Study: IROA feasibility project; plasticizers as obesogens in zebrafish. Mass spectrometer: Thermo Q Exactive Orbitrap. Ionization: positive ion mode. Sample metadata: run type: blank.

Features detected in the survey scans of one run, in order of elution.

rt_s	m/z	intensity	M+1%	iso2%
763	281.247	3.9e4	22	-
763	339.250	3.2e4	-	-
764	89.507	7.6e4	-	-
764	290.208	2.6e4	-	-
764	268.227	1.7e4	-	-
765	244.226	4.4e4	14	-
765	102.028	3.8e4	-	-
765	200.237	3.8e4	-	-
766	186.185	4.8e4	-	-
766	397.112	1.9e4	-	-
766	339.152	4.9e4	21	-
766	374.164	4.2e4	21	-
766	221.117	3.6e4	-	-
766	239.127	2.7e4	-	-
766	84.058	2.2e4	-	-
766	101.023	2.2e4	-	-
766	312.215	1.6e4	-	-
767	225.148	7.7e4	19	-
767	187.585	5.6e4	-	-
767	233.210	3.6e4	-	-
767	228.611	3.2e4	-	-
767	200.109	3.0e4	36	-
767	314.164	2.2e4	-	-
767	115.016	2.0e4	-	-
767	119.086	1.9e4	-	-
767	196.591	9.2e4	26	-
767	460.269	8.4e4	35	-
767	415.212	1.2e5	31	-
767	432.237	7.8e4	27	-
767	453.164	7.3e4	26	12
767	446.254	2.4e4	-	-
767	473.262	2.1e4	-	-
767	339.250	6.5e4	21	-
767	219.138	4.7e4	-	-
767	241.215	2.9e4	-	-
767	265.178	1.9e4	-	-
768	334.294	4.5e4	-	-
768	135.117	1.6e4	-	-
768	171.138	1.2e5	10	-
768	153.127	6.7e4	-	-
768	263.236	2.6e4	-	-
768	218.049	1.7e4	-	-
768	332.119	1.1e5	29	13
768	224.063	2.1e4	-	-
769	197.537	1.2e5	33	-
769	219.174	1.2e5	20	-
769	315.092	5.5e4	29	-
769	353.049	4.3e4	24	22
769	235.132	2.9e4	-	-
770	183.174	4.6e4	15	-
771	299.185	2.3e4	-	-
771	84.058	1.6e4	-	-
771	79.018	1.3e5	-	-
771	239.164	2.0e4	-	-
771	616.460	1.6e4	-	-
772	89.506	7.7e4	-	-
772	353.143	4.5e4	-	-
772	102.062	3.9e4	-	-
772	79.018	1.4e5	-	-
773	244.226	4.8e4	13	-
773	457.203	1.9e4	-	-
773	223.169	5.0e4	-	-
773	200.201	1.2e5	15	-
773	338.289	4.3e4	-	-
773	155.106	3.8e4	-	-
773	343.244	2.0e4	-	-
773	227.128	1.1e5	15	-
773	249.109	9.3e4	13	-
773	227.164	8.9e4	12	-
773	321.263	2.6e4	-	-
773	244.154	1.8e4	-	-
774	90.507	4.1e4	-	-
774	243.195	1.7e4	-	-
774	441.360	2.1e4	-	-
774	572.436	3.0e4	33	-
775	288.289	6.1e4	19	-
775	167.107	4.0e4	-	-
775	79.018	1.3e5	-	-
775	88.023	8.0e4	-	-
775	231.158	5.5e4	-	-
775	253.141	4.9e4	19	-
775	233.153	2.2e4	-	-
775	299.219	1.3e5	18	-
775	294.262	1.2e5	16	-
775	277.237	1.1e5	20	-
775	245.150	3.8e4	-	-
775	186.185	1.9e4	-	-
775	165.091	1.8e4	-	-
775	173.078	1.7e4	-	-
776	90.507	4.4e4	-	-
776	82.537	1.1e5	-	-
776	528.408	6.6e4	29	-
777	185.153	7.8e4	13	30
777	102.028	4.0e4	-	-
777	129.091	1.6e4	-	-
777	92.522	6.9e4	-	-
777	265.178	9.2e4	16	-
777	182.009	2.4e4	-	-
778	334.294	1.3e5	18	-
778	91.504	2.0e4	-	-
778	489.338	1.7e4	-	-
778	263.236	6.1e4	21	-
778	198.625	3.0e4	-	-
778	396.242	2.0e4	-	-
779	244.263	2.5e4	-	-
779	207.630	2.2e4	-	-
779	234.161	2.0e4	-	-
779	287.221	2.9e4	-	-
779	167.142	2.5e4	-	-
779	89.060	1.7e4	-	-
779	484.382	1.1e5	29	-
779	250.238	7.8e4	16	-
779	656.492	4.6e4	39	-
779	467.355	2.0e4	-	-
779	278.269	1.7e4	-	-
779	89.506	6.5e4	-	-
779	215.163	5.9e4	16	-
779	286.309	3.9e4	-	-
779	107.070	3.5e4	-	-
779	101.060	2.3e4	-	-
779	337.162	2.1e4	-	-
779	336.283	1.9e4	-	-
779	332.205	1.7e4	-	-
780	241.107	7.5e4	12	-
780	127.111	4.3e4	-	-
780	200.201	4.0e4	-	-
780	639.465	1.8e4	-	-
780	79.018	1.2e5	-	-
780	237.146	2.1e4	-	-
781	233.190	1.1e5	18	-
781	89.506	6.4e4	-	-
781	205.158	4.0e4	-	-
781	445.312	3.7e4	27	-
781	102.007	3.0e4	-	-
782	227.200	7.2e4	16	-
782	170.056	3.3e4	-	-
782	102.028	2.7e4	-	-
782	209.190	2.0e4	-	-
782	256.263	4.8e4	16	-
782	423.330	3.1e4	23	-
782	378.213	2.7e4	-	-
782	112.037	1.8e4	-	-
783	383.165	1.9e4	-	-
783	177.127	1.8e4	-	-
783	190.099	4.0e4	-	-
783	241.180	3.1e4	-	-
783	203.127	2.6e4	-	-
783	281.171	7.9e4	17	-
783	139.111	2.4e4	-	-
783	316.284	2.6e4	-	-
785	401.288	8.7e4	23	-
785	197.190	7.6e4	16	-
785	307.187	6.6e4	23	-
785	379.303	5.8e4	26	-
785	457.203	3.4e4	23	-
785	85.101	1.7e4	-	-
785	271.144	1.7e4	-	-
786	102.055	2.4e4	-	-
786	264.253	1.9e4	-	-
786	270.211	1.7e4	-	-
786	252.196	4.5e4	19	-
786	90.507	4.4e4	-	-
787	528.408	3.7e4	37	-
787	235.168	3.1e4	-	-
787	315.252	2.1e4	-	-
787	173.916	1.6e4	-	-
787	277.178	2.1e4	-	-
787	297.241	1.6e4	-	-
787	302.232	2.1e4	-	-
787	257.210	1.7e4	-	-
787	249.109	2.6e4	-	-
787	151.096	1.6e4	-	-
788	79.018	1.2e5	-	-
788	89.507	6.5e4	-	-
788	141.091	5.6e4	-	-
788	200.201	2.5e4	-	-
788	102.008	2.2e4	-	-
788	357.261	1.3e5	21	-
788	285.205	2.2e4	-	-
788	255.232	3.3e4	-	-
788	227.127	1.9e4	-	-
789	258.279	3.2e4	-	-
789	339.153	1.8e4	-	-
789	180.067	1.7e4	-	-
789	259.167	3.0e4	-	-
789	208.098	2.8e4	-	-
789	193.122	2.1e4	-	-
789	217.122	1.1e5	14	-
789	89.008	1.6e4	-	-
789	214.253	1.0e5	18	-
790	484.382	6.7e4	25	-
790	292.255	3.4e4	-	-
790	312.215	3.5e4	-	-
790	267.195	2.9e4	-	-
790	336.309	2.6e4	-	-
791	89.506	6.7e4	-	-
791	309.283	4.0e4	-	-
791	286.309	3.3e4	-	-
792	289.178	3.5e4	-	-
792	79.018	1.1e5	-	-
792	221.117	5.3e4	-	-
792	373.256	2.5e4	-	-
792	237.184	2.1e4	-	-
792	172.556	2.1e4	-	-
792	440.358	9.2e4	26	-
792	163.075	5.8e4	-	-
792	105.033	4.5e4	-	-
792	295.224	2.6e4	-	-
792	423.330	1.9e4	-	-
793	253.179	7.5e4	15	-
793	445.312	2.5e4	-	-
794	89.506	6.7e4	-	-
794	227.164	1.9e4	-	-
794	132.531	3.3e4	-	-
795	247.226	1.2e5	16	-
795	264.253	4.8e4	-	-
795	205.122	7.8e4	13	-
795	149.059	7.8e4	9	-
795	323.160	3.7e4	-	-
795	200.101	3.5e4	23	-
795	358.169	2.8e4	-	-
795	167.070	1.6e4	-	-
795	107.049	7.7e4	-	-
795	98.096	2.0e4	-	-
795	230.248	1.9e4	-	-
796	396.332	1.3e5	25	-
796	401.287	4.3e4	-	-
796	715.535	1.6e4	-	-
796	115.075	4.0e4	-	-
796	315.252	3.3e4	-	-
796	379.303	2.9e4	-	-
797	714.537	3.4e4	-	-
797	337.235	1.7e4	-	-
797	89.506	6.1e4	-	-
798	297.241	3.3e4	-	-
798	147.065	3.5e4	-	-
798	129.055	3.2e4	-	-
798	101.060	2.4e4	-	-
798	281.172	1.6e4	-	-
798	259.189	7.7e4	15	-
799	322.271	3.0e4	18	-
799	315.194	4.4e4	21	-
799	282.279	2.4e4	-	-
799	255.232	4.3e4	-	-
799	267.172	3.1e4	-	-
799	335.279	8.4e4	27	-
799	357.261	6.9e4	-	-
799	270.314	1.8e4	-	-
800	84.058	3.0e4	-	-
800	83.056	1.6e4	-	-
800	89.506	6.7e4	-	-
801	484.382	1.8e4	-	-
801	129.070	4.4e4	-	-
801	221.117	1.1e5	15	-
801	163.075	3.3e4	-	-
801	193.123	3.3e4	-	-
802	378.213	3.3e4	-	-
802	383.165	9.7e4	20	-
802	309.283	2.7e4	-	-
802	336.309	1.8e4	-	-
802	79.018	9.9e4	-	-
802	89.506	6.5e4	-	-
803	313.233	1.3e5	19	-
803	300.289	1.7e4	-	-
803	291.252	1.2e5	17	-
803	322.271	3.8e4	23	-
803	282.279	3.4e4	17	-
803	103.507	1.7e4	-	-
803	225.134	1.6e4	-	-
804	289.154	4.4e4	-	-
804	82.022	3.8e4	-	-
804	312.229	1.6e4	-	-
804	440.358	3.4e4	-	-
804	281.174	2.0e4	-	-
804	151.097	1.6e4	-	-
804	178.568	9.2e4	27	-
804	149.059	6.8e4	13	-
804	84.058	2.9e4	-	-
804	123.080	2.4e4	-	-
805	121.028	2.8e4	-	-
805	79.018	9.5e4	-	-
805	101.060	2.0e4	-	-
805	179.143	1.6e4	-	-
807	82.022	3.7e4	-	-
807	200.201	1.1e5	12	-
808	379.303	3.3e4	20	-
808	215.164	2.3e4	-	-
808	396.332	1.2e5	26	-
808	401.288	3.7e4	28	-
808	127.111	3.2e4	-	-
808	247.226	8.4e4	19	-
808	90.507	4.8e4	-	-
808	378.213	3.7e4	-	-
808	383.165	2.4e4	-	-
808	123.117	1.7e4	-	-
808	282.279	2.7e4	-	-
809	322.271	2.9e4	-	-
809	413.265	2.7e4	-	-
809	182.190	5.1e4	14	-
809	85.101	4.1e4	-	-
809	264.253	3.1e4	-	-
809	454.374	2.3e4	-	-
810	79.018	8.7e4	-	-
810	107.070	3.2e4	-	-
810	89.506	5.6e4	-	-
810	255.232	2.0e4	-	-
810	372.346	2.0e4	-	-
811	394.327	2.9e4	-	-
811	185.153	1.0e5	16	-
811	89.507	5.7e4	-	-
811	211.169	4.2e4	9	-
811	249.184	8.7e4	15	-
811	167.142	5.2e4	-	-
812	181.064	4.1e4	-	-
812	377.206	2.5e4	-	-
812	380.336	2.3e4	-	-
812	155.143	1.8e4	-	-
812	355.223	5.6e4	-	-
812	410.348	3.2e4	29	-
812	772.581	3.0e4	47	-
813	301.141	2.3e4	-	-
813	101.060	2.7e4	-	-
813	323.123	1.7e4	-	-
814	165.054	1.8e4	-	-
814	155.070	5.7e4	-	-
814	221.117	1.7e4	-	-
815	315.122	4.5e4	19	-
815	322.293	3.6e4	24	-
815	332.148	2.9e4	-	-
815	149.059	1.1e5	11	-
815	336.309	6.0e4	22	-
815	322.271	8.7e4	21	-
815	229.271	3.3e4	-	-
815	82.022	3.2e4	-	-
815	151.096	2.5e4	-	-
815	251.163	1.6e4	-	-
816	229.143	7.7e4	-	-
816	282.279	6.9e4	23	-
816	251.124	3.8e4	-	-
816	300.289	3.1e4	-	-
816	79.018	7.6e4	-	-
816	430.886	2.3e4	-	-
816	349.294	1.8e4	-	-
816	428.890	1.7e4	-	-
816	432.886	2.3e4	-	-
816	371.277	1.7e4	-	-
817	366.320	3.7e4	28	-
817	309.205	2.0e4	-	-
817	79.018	8.5e4	-	-
817	89.506	5.5e4	-	-
817	181.159	4.5e4	16	-
817	437.203	7.1e4	23	-
817	499.314	3.9e4	27	-
817	239.615	3.4e4	-	-
818	457.302	7.4e4	21	-
818	231.138	2.2e4	-	-
818	299.161	1.6e4	-	-
818	430.292	4.7e4	19	-
818	275.221	2.5e4	-	-
818	102.008	1.7e4	-	-
818	104.107	1.7e4	-	-
818	120.044	1.6e4	-	-
818	271.227	6.1e4	17	-
818	255.232	2.3e4	-	-
818	85.076	4.5e4	-	-
818	83.040	2.2e4	-	-
819	305.267	2.7e4	-	-
819	103.037	1.7e4	-	-
820	264.253	1.2e5	20	-
820	107.070	3.2e4	-	-
820	292.283	1.8e4	-	-
820	393.201	1.6e4	-	-
820	79.018	7.3e4	-	-
821	70.013	8.0e4	-	-
821	117.070	3.7e4	-	-
821	83.056	2.0e4	-	-
821	153.127	4.3e4	-	-
821	293.174	1.6e4	-	-
821	346.331	2.7e4	26	-
822	89.506	5.9e4	-	-
822	178.112	2.5e4	-	-
822	251.127	4.5e4	-	-
822	177.054	3.1e4	-	-
822	273.109	3.1e4	-	-
822	170.097	3.9e4	-	-
822	159.138	3.5e4	-	-
822	83.080	2.3e4	-	-
823	79.018	6.9e4	-	-
824	282.279	6.7e4	22	-
824	83.056	2.2e4	-	-
824	394.327	2.1e4	-	-
824	322.271	7.2e4	21	-
824	300.290	2.1e4	-	-
824	240.232	1.0e5	-	-
824	265.215	3.3e4	-	-
824	287.198	2.5e4	-	-
824	357.299	2.9e4	-	-
824	397.292	2.3e4	33	-
824	261.242	1.7e4	-	-
825	211.206	4.8e4	17	-
